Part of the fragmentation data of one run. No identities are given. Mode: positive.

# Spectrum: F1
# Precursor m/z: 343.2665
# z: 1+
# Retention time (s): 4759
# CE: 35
325.3325:100

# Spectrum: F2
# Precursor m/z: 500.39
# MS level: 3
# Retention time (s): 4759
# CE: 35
441.2602:100

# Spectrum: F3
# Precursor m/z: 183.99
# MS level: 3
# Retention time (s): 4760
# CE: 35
60.1190:8;
86.0508:100;
124.9154:46;
129.9432:4;
166.1830:11

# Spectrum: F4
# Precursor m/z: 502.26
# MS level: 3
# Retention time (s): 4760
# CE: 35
201.2030:5;
240.3158:10;
243.1922:28;
261.2308:67;
331.2476:14;
335.2576:17;
348.1610:26;
415.2959:100;
442.5118:9;
484.5415:9

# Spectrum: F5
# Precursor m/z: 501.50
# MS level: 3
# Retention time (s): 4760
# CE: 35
177.0351:12;
261.1904:13;
415.1286:37;
430.4148:3;
441.2080:4;
442.3424:100;
443.3766:44;
457.4194:3;
474.4533:13;
483.3740:3

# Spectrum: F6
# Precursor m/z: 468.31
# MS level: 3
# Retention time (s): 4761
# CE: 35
282.2342:11;
300.3040:59;
355.2238:6;
422.3957:17;
440.4322:100;
450.2655:8

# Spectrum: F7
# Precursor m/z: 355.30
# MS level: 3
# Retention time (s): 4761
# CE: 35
134.2562:10;
142.7703:11;
187.0677:100;
200.1462:13;
265.2418:66;
283.2997:95;
285.2425:5;
327.4959:3;
337.5269:10

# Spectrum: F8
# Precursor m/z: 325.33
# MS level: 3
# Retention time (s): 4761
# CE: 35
109.0638:11;
143.0084:15;
165.0981:12;
169.0699:12;
197.0777:12;
211.0308:11;
214.8360:8;
229.2458:9;
247.2645:47;
307.2416:100

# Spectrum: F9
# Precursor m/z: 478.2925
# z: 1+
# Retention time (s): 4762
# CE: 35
337.2811:100;
460.3586:6

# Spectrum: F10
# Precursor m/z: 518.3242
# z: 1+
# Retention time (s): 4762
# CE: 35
183.9949:76;
500.4590:100

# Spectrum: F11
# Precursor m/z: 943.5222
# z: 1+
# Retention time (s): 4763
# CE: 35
453.6586:78;
698.0045:70;
725.4194:71;
738.2201:63;
743.6913:77;
757.7305:58;
844.3845:69;
886.8215:52;
911.2607:100;
925.4362:56

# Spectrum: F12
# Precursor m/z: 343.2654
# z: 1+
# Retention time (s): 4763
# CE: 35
307.2417:3;
325.2807:100

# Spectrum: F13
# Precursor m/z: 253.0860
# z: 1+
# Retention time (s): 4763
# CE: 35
81.0197:4;
138.9343:9;
141.0726:5;
151.0081:47;
182.1989:22;
207.0369:8;
217.1772:20;
225.2230:33;
235.2650:100

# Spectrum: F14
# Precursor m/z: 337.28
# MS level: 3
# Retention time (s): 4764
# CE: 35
109.0960:31;
123.0452:26;
133.0893:38;
146.9838:41;
149.1878:29;
161.1069:42;
163.1475:36;
175.1689:51;
245.3091:82;
263.3031:100

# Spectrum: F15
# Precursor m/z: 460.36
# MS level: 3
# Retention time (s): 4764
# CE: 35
154.9145:22;
206.9916:6;
245.2289:39;
263.1836:100;
263.7928:23;
306.2838:33;
337.1810:5;
348.9147:5;
380.5648:14;
417.3161:29

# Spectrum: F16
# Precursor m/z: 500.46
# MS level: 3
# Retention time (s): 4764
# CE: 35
166.0875:6;
261.3606:4;
441.3969:100;
482.5113:3

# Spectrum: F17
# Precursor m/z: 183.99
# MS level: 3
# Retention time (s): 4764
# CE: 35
59.8582:11;
71.0742:3;
85.9424:100;
124.9999:48;
165.8929:22

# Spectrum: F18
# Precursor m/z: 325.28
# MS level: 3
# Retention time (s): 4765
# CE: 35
123.0322:8;
154.9647:7;
169.0420:8;
185.0057:7;
201.2601:6;
211.1874:16;
225.1882:16;
239.0807:6;
247.3403:48;
307.2621:100

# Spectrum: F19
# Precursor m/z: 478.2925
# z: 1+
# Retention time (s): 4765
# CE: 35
337.2913:100;
460.2138:5

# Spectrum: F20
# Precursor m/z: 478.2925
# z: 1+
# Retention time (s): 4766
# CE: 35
337.2984:97;
338.3987:100;
460.2370:6;
461.2504:7

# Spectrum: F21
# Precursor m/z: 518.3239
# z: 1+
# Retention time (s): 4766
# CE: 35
184.0840:60;
500.3836:100

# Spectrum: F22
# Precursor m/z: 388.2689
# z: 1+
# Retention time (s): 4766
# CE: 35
129.9720:3;
148.0448:6;
342.1756:7;
352.3095:24;
370.2467:100

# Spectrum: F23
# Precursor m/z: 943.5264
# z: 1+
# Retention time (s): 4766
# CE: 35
598.6763:49;
619.7935:40;
625.6363:100;
725.5497:93;
787.6588:88;
861.5464:41;
877.6392:70;
882.6628:82;
899.3873:40;
926.8050:48

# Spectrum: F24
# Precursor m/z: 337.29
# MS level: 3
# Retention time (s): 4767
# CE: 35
120.9678:38;
123.0188:34;
133.0245:32;
137.0184:31;
161.0204:52;
163.1400:32;
175.0864:38;
189.1173:36;
245.2055:66;
263.2217:100

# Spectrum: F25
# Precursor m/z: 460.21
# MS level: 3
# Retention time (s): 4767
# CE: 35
245.3499:50;
251.3524:9;
263.3397:100;
267.5082:7;
306.2939:62;
362.3618:20;
380.5816:10;
416.3790:32;
417.2696:26;
442.2885:24

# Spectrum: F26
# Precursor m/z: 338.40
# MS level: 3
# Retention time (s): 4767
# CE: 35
106.7468:31;
121.0671:41;
134.3423:54;
147.0732:41;
150.0528:47;
161.0974:44;
176.2558:55;
194.3451:48;
264.1734:100;
320.3243:38

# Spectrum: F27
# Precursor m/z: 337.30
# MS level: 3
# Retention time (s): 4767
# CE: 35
109.0701:26;
121.1096:28;
132.9904:31;
147.1153:29;
149.0498:18;
161.0276:39;
162.9912:43;
189.2826:21;
245.1908:52;
263.2455:100

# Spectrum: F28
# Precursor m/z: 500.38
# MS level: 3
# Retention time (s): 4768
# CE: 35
441.2855:100

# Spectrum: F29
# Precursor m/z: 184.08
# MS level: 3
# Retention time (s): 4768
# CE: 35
59.8880:7;
85.9812:100;
124.8938:34;
165.8043:11

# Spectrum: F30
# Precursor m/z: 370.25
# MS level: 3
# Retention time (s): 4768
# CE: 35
130.0321:53;
148.0390:57;
205.1069:6;
223.2639:15;
240.3033:22;
324.3255:18;
325.0657:10;
341.6603:15;
342.3033:86;
352.3255:100

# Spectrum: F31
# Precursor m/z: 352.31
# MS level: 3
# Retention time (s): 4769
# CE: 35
111.0610:6;
123.3260:9;
129.9964:100;
205.0440:16;
223.1975:72;
267.9408:6;
289.3356:6;
310.3462:7;
324.2015:13;
334.4729:8

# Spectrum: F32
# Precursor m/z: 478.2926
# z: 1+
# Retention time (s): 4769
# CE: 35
337.2815:100;
460.3103:6

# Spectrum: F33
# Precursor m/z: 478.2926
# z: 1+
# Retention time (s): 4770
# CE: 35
337.2745:35;
338.3544:100;
461.2534:7

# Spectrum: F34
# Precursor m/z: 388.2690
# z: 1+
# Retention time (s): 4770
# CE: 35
130.0026:5;
147.9152:7;
342.1880:9;
352.2667:21;
370.2447:100

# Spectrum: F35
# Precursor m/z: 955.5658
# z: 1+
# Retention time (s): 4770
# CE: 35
337.3374:31;
478.2057:100;
807.2747:7;
839.0947:11;
873.1460:13;
887.5243:11;
911.5737:14;
924.3156:16;
937.3337:38;
939.5229:10

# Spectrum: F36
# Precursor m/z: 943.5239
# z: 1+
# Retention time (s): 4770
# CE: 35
617.5400:23;
628.4370:26;
685.4270:19;
821.8252:37;
891.6570:18;
894.8729:17;
907.6240:31;
913.0605:35;
925.1980:100;
926.4035:36

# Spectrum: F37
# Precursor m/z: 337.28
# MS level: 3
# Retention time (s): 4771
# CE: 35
122.9811:28;
147.0578:44;
149.0775:48;
161.0911:47;
163.1311:33;
175.1344:38;
189.2660:26;
245.2173:72;
263.2717:100;
319.2962:25

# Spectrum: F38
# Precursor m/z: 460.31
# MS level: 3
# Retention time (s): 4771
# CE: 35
245.1805:36;
262.8109:22;
271.5798:12;
417.1830:100;
442.4187:77

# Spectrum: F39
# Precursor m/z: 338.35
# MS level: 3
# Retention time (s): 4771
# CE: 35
109.1468:22;
121.0384:33;
136.0449:28;
146.8528:32;
164.1201:29;
176.1678:26;
190.1730:35;
246.0487:77;
263.4626:29;
264.3005:100

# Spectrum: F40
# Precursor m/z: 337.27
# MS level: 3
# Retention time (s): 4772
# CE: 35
133.0781:37;
147.0371:30;
149.0158:100;
177.1257:26;
187.2562:19;
189.0855:20;
191.1627:21;
207.2767:19;
245.3198:78;
263.2891:56

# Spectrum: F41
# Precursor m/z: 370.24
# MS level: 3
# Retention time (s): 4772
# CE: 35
130.0037:52;
148.0192:77;
205.1027:9;
223.2492:34;
240.2969:33;
258.1093:7;
324.3016:31;
325.0463:12;
342.2249:100;
352.2833:100

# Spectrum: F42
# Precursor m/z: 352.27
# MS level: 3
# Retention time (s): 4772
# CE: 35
109.1532:8;
130.0182:100;
134.9308:10;
155.6481:10;
205.1946:21;
223.1297:85;
278.0778:5;
310.1813:9;
324.2921:23;
334.3003:27

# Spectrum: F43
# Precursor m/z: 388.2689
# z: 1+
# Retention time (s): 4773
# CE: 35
129.9964:4;
147.9424:6;
342.2299:6;
352.2070:24;
370.2277:100

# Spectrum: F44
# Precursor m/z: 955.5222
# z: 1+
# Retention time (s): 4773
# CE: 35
478.0506:100;
630.5371:83;
675.6979:47;
717.1137:53;
822.2557:52;
823.7210:56;
891.9764:38;
898.1977:49;
918.5538:38;
919.9338:40

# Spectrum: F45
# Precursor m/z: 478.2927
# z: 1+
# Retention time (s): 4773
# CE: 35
337.3047:25;
338.3593:100;
461.1110:8

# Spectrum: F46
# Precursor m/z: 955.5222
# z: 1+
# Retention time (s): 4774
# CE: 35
473.9792:50;
477.9816:100;
497.2838:73;
743.9851:54;
847.6733:44;
886.6448:51;
912.7694:45;
925.0965:47;
937.6365:78;
938.6124:71

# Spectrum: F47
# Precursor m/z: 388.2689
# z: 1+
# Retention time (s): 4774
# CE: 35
130.0537:7;
147.9226:9;
342.1583:5;
343.2701:7;
352.2088:15;
353.3326:25;
370.2457:63;
371.3146:100

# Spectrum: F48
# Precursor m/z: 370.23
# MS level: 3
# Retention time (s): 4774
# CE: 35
129.9416:57;
148.0223:71;
205.0785:9;
223.2020:30;
240.2237:25;
258.0654:7;
286.4215:3;
324.3636:37;
342.2092:91;
352.2531:100

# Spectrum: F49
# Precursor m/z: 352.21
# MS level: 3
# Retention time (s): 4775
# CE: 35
130.0556:100;
134.9047:12;
163.1981:6;
184.1170:7;
205.2686:32;
223.2161:86;
268.4432:8;
310.1867:12;
324.2049:54;
334.4213:13

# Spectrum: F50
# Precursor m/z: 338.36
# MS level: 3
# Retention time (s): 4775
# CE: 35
121.0153:38;
133.0782:24;
137.1205:28;
149.2223:32;
164.1000:36;
175.3769:27;
245.5201:26;
246.3306:41;
263.2762:28;
264.2297:100

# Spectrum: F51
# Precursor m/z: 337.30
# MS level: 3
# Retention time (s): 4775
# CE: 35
109.1189:20;
119.2280:26;
122.9060:43;
147.0720:22;
149.0441:32;
163.2491:27;
179.1893:35;
189.1193:20;
245.2488:62;
263.2520:100

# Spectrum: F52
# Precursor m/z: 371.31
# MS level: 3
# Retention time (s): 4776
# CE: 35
129.9622:39;
130.9772:21;
147.9209:40;
148.9632:7;
224.1624:11;
240.4976:7;
241.2050:21;
325.3027:28;
343.1243:100;
353.3306:80

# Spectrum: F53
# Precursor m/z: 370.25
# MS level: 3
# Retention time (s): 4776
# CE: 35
129.9780:50;
148.0357:41;
205.1306:10;
222.9672:18;
240.2446:30;
306.1371:8;
324.3430:33;
341.5688:6;
342.2976:100;
352.2523:74

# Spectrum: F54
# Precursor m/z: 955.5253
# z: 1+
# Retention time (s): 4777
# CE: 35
401.2957:44;
478.1965:43;
699.4305:39;
761.5997:59;
781.1567:100;
793.4498:97;
826.2460:35;
827.7759:67;
896.9732:85;
937.5020:56

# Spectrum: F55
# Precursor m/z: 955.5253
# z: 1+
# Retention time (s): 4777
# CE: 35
621.5899:64;
692.1577:36;
791.3137:32;
794.4539:100;
803.5826:56;
810.2089:62;
833.8824:34;
928.9798:77;
938.6822:55;
939.6575:42

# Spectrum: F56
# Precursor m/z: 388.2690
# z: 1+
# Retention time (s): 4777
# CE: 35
129.9632:6;
148.0185:7;
342.2022:5;
343.2325:6;
352.2373:15;
353.3383:21;
370.2604:60;
371.2640:100

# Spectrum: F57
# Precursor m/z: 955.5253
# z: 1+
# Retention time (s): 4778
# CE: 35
512.0181:46;
734.4297:50;
746.9776:43;
804.4429:53;
872.1930:52;
876.4409:65;
887.4098:60;
907.8000:49;
929.2050:100;
939.5634:66

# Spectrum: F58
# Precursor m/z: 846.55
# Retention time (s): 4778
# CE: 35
448.3422:32;
493.8214:24;
515.1174:17;
714.6795:24;
722.3755:21;
734.4154:16;
750.9632:26;
787.3032:17;
810.7910:32;
828.7600:100

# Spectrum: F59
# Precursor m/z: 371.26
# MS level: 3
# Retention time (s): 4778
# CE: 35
129.8954:34;
131.0165:11;
148.0224:48;
149.0418:12;
223.2355:10;
224.0974:16;
241.3650:17;
325.4591:14;
343.2028:100;
353.1819:69

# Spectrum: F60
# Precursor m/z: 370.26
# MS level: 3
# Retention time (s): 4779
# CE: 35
129.8481:35;
148.0099:56;
205.2056:4;
223.3391:29;
240.2961:18;
278.5469:4;
324.3655:20;
342.0638:100;
352.2583:62

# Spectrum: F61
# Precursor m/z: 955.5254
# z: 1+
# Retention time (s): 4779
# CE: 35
506.3836:13;
562.3492:39;
647.1016:100;
656.4945:53;
793.5671:21;
839.8232:23;
849.4883:51;
889.1525:54

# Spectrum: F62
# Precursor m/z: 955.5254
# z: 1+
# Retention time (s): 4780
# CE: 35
727.7885:52;
825.3203:65;
843.5978:59;
856.0446:56;
902.7701:67;
907.0970:58;
910.4502:77;
926.7806:56;
929.0563:49;
938.5684:100

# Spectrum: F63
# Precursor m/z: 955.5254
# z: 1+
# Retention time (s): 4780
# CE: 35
515.5667:51;
728.5921:44;
735.4930:44;
770.8041:75;
866.5823:47;
872.8386:100;
929.2130:61;
930.2136:53;
933.5919:51;
939.8569:85

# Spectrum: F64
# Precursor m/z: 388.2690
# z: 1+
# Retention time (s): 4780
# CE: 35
129.9334:7;
147.9173:8;
342.0378:6;
343.1111:9;
352.2383:14;
353.2925:28;
370.2469:63;
371.2622:100

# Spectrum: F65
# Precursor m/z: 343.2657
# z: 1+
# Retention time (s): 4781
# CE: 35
307.3230:5;
324.6516:8;
325.2754:100

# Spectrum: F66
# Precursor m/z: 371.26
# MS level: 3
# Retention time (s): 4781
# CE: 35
129.9113:74;
147.9877:73;
148.9921:34;
205.2460:19;
224.2020:26;
241.2814:21;
325.2045:53;
343.0891:100;
352.7659:22;
353.3834:86

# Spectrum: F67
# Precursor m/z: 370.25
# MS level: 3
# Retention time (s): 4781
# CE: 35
129.9883:42;
148.0578:64;
205.0531:7;
223.3452:28;
240.2448:23;
285.2597:4;
324.5788:37;
325.2849:6;
342.1684:100;
352.3129:66

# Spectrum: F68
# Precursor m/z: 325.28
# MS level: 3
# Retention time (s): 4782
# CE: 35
95.0906:8;
155.0389:8;
156.7938:6;
170.9477:4;
197.1933:6;
211.3200:5;
225.1284:8;
242.7675:7;
247.1121:25;
307.2548:100

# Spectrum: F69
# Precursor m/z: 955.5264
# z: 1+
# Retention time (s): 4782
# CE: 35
593.1237:47;
728.3654:37;
752.3223:93;
795.6398:47;
801.7320:46;
907.6795:46;
929.8666:50;
932.6401:79;
939.4848:100;
945.2596:42

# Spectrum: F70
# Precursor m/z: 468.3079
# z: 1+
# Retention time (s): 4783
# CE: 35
184.0725:14;
433.4117:11;
450.3630:100

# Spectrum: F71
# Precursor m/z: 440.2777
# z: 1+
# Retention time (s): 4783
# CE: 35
299.3326:33;
379.2646:5;
422.1261:100

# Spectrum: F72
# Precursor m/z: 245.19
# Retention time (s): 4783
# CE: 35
85.9149:100;
120.0534:9;
132.1300:16;
197.1689:31;
199.0776:57;
217.0869:29;
227.0985:52

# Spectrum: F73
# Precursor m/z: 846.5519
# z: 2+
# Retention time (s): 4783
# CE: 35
490.5465:87;
633.8890:40;
725.3649:38;
802.4919:43;
823.8271:40;
828.8312:72;
906.2910:100;
979.9786:76;
1010.2545:74;
1673.0253:73

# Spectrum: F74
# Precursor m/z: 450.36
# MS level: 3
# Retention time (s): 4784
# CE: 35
116.2432:4;
181.1416:4;
210.9811:3;
255.4875:7;
391.3128:100

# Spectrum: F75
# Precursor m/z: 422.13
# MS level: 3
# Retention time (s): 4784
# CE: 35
147.0740:7;
213.1303:7;
277.3604:10;
312.5977:6;
329.1705:7;
336.0378:11;
378.6066:16;
379.2385:100;
403.3310:8;
404.6386:11

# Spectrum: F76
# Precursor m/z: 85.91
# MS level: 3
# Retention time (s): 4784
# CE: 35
70.9668:100

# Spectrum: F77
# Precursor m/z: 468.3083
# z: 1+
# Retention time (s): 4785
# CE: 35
184.0694:14;
450.3755:100

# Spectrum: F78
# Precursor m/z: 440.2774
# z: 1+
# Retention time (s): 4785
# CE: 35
299.3665:43;
379.1441:5;
422.2639:100

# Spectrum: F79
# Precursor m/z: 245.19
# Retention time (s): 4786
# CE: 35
86.0136:100;
112.9806:6;
120.0257:19;
131.9833:21;
136.9339:3;
194.9603:4;
197.1665:44;
199.0262:46;
217.0953:11;
227.0830:54

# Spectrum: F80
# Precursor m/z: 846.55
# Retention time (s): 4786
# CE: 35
429.3237:47;
465.4384:29;
474.5106:30;
550.4633:25;
569.8107:27;
697.4136:28;
716.4437:36;
792.5456:31;
811.5660:34;
828.3585:100

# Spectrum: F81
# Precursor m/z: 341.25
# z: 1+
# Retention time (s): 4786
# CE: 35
323.3378:100

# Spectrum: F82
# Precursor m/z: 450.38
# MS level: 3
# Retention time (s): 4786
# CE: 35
255.3382:9;
265.6917:5;
303.0181:4;
391.3078:100

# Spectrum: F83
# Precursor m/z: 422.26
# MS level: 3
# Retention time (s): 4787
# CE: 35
268.2288:6;
295.3386:5;
361.2235:5;
366.8277:10;
379.2256:100;
404.0282:11

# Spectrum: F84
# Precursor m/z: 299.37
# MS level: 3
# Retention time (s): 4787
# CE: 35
108.9621:51;
123.1007:79;
137.0118:57;
151.1328:69;
164.6597:30;
165.3233:31;
207.2902:53;
224.9738:50;
243.2782:100;
282.8520:33

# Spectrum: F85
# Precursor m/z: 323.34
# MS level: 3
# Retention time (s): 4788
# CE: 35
135.1756:14;
163.1063:12;
168.9848:20;
183.1890:17;
245.2680:28;
247.2246:27;
277.2342:14;
287.3636:15;
305.3401:100;
307.2493:13

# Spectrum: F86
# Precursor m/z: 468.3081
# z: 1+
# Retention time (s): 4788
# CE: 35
184.0436:17;
450.3946:100

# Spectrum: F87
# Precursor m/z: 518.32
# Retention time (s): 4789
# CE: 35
184.0108:42;
497.4026:9;
500.3682:100

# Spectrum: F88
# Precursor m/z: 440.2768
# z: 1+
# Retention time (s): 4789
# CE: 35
299.2413:42;
393.3970:4;
422.1704:100

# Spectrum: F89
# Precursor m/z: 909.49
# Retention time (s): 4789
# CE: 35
565.3321:35;
567.4774:26;
661.2534:27;
737.4818:26;
755.2955:29;
763.5839:93;
797.4771:29;
811.8340:100;
877.5557:29;
892.0722:29

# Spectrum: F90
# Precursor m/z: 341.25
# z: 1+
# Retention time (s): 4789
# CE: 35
323.2525:100

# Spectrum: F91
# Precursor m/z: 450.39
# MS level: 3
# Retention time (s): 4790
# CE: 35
391.2944:100

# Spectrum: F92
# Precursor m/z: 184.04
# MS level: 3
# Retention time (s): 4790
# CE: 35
86.0649:100;
124.9527:37;
165.9975:5

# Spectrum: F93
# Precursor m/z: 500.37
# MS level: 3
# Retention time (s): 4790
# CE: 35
155.0642:4;
173.3675:17;
305.1857:4;
317.3119:7;
441.3922:100

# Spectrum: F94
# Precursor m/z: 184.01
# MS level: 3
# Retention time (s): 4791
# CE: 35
59.8226:4;
86.0119:100;
125.0515:45

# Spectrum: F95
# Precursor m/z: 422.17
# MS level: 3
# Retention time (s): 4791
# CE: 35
376.7816:24;
379.2350:100;
404.1626:40

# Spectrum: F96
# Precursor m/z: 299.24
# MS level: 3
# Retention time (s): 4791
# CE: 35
88.7561:12;
94.7876:26;
100.8955:18;
103.0251:10;
109.0081:43;
122.9410:45;
151.1176:30;
223.2133:10;
224.9217:15;
243.3475:100

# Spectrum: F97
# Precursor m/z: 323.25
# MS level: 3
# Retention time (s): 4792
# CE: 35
169.2137:11;
183.0637:27;
193.1008:11;
209.1485:13;
227.1294:11;
245.1603:11;
247.2294:56;
281.3225:15;
295.2008:19;
305.3113:100

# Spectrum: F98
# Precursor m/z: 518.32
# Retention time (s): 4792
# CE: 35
184.0882:30;
500.4064:100

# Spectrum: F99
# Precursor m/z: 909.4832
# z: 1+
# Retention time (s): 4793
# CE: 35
583.0931:70;
736.5434:50;
754.3329:52;
757.9939:72;
818.4369:60;
835.9518:100;
881.9924:75;
890.2387:58;
891.5809:89;
892.5244:95

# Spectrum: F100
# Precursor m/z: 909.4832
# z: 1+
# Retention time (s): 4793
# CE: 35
611.0298:37;
660.9680:40;
736.5941:39;
738.6840:39;
764.5175:36;
770.7181:39;
849.5077:41;
881.1658:36;
891.8380:39;
892.5862:100

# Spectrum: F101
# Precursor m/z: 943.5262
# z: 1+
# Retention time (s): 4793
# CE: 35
688.4761:22;
697.6322:32;
705.3616:19;
807.0157:28;
826.3784:34;
852.9703:42;
866.1605:42;
911.4193:33;
924.6860:100;
925.4481:22

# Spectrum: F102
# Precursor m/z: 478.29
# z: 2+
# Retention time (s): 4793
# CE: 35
337.3131:100;
460.2064:7

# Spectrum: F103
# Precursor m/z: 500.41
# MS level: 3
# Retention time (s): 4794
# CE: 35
441.3514:100

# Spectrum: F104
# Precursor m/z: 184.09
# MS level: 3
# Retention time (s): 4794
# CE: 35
60.0568:8;
86.0669:71;
125.0167:100

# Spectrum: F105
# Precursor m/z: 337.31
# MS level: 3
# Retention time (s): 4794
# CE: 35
109.0571:25;
123.0102:17;
133.1812:19;
134.9689:30;
173.1098:12;
175.0981:14;
177.1636:14;
189.1252:11;
207.3340:14;
263.2582:100

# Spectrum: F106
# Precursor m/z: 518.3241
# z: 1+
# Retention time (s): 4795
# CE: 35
184.0729:22;
500.3760:100

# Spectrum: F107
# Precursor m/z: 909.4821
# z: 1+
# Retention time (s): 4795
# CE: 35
736.6358:33;
786.8588:42;
795.6032:33;
797.1388:31;
823.7053:33;
827.8117:30;
865.4791:28;
875.2093:45;
890.6864:100;
891.6666:39

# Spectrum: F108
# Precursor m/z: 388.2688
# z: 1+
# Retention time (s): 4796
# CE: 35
130.0224:5;
148.0486:7;
342.0702:9;
352.2280:25;
370.2320:100

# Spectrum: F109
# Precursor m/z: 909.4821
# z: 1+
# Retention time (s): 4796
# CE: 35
728.4910:25;
764.4755:66;
778.5833:31;
780.1575:48;
781.3317:36;
786.5313:36;
792.6448:45;
804.4047:31;
832.2653:47;
892.4168:100

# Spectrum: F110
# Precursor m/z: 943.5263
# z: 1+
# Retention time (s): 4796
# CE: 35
656.9246:78;
714.8941:93;
726.1706:27;
812.5246:75;
818.4461:54;
851.2693:73;
868.2100:28;
888.5522:100;
906.5400:90;
927.0399:45

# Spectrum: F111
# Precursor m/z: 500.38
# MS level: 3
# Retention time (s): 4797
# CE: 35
181.0585:6;
441.3143:100

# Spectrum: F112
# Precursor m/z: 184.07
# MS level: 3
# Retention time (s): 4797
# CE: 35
59.9648:11;
85.9672:100;
104.1946:4;
124.8727:35;
162.1345:4;
166.0486:16

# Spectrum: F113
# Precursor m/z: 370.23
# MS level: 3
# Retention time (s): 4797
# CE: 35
129.9298:56;
148.0380:73;
149.0801:8;
205.1592:9;
223.2163:27;
240.2811:42;
258.1718:7;
324.4231:41;
342.1976:99;
352.2693:100

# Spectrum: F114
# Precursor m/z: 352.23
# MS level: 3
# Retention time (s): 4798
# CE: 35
120.9181:7;
129.9791:100;
149.0333:6;
165.0102:6;
205.1430:22;
223.1882:80;
310.4449:5;
323.7516:13;
324.3668:10;
334.4406:13

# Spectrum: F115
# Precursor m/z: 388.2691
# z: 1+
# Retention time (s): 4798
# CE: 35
129.9442:5;
147.9984:6;
342.1884:8;
352.2896:23;
370.2310:100

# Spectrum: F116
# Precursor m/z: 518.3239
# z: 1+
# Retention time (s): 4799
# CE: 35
184.0699:19;
500.3914:70;
501.4125:100

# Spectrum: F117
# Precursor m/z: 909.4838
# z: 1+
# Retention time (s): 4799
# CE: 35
389.3606:48;
414.3499:53;
550.4955:72;
636.5383:40;
718.5241:59;
761.8232:42;
763.8493:100;
810.5673:74;
815.1401:40;
867.8088:41

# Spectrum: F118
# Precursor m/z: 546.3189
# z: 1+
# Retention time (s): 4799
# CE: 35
335.3420:39;
528.3121:100

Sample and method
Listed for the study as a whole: food metagenome, blank sample
Acquired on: LTQ-FT (Thermo Fisher Scientific)
Sample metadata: organism: food metagenome; food: Natto
Title: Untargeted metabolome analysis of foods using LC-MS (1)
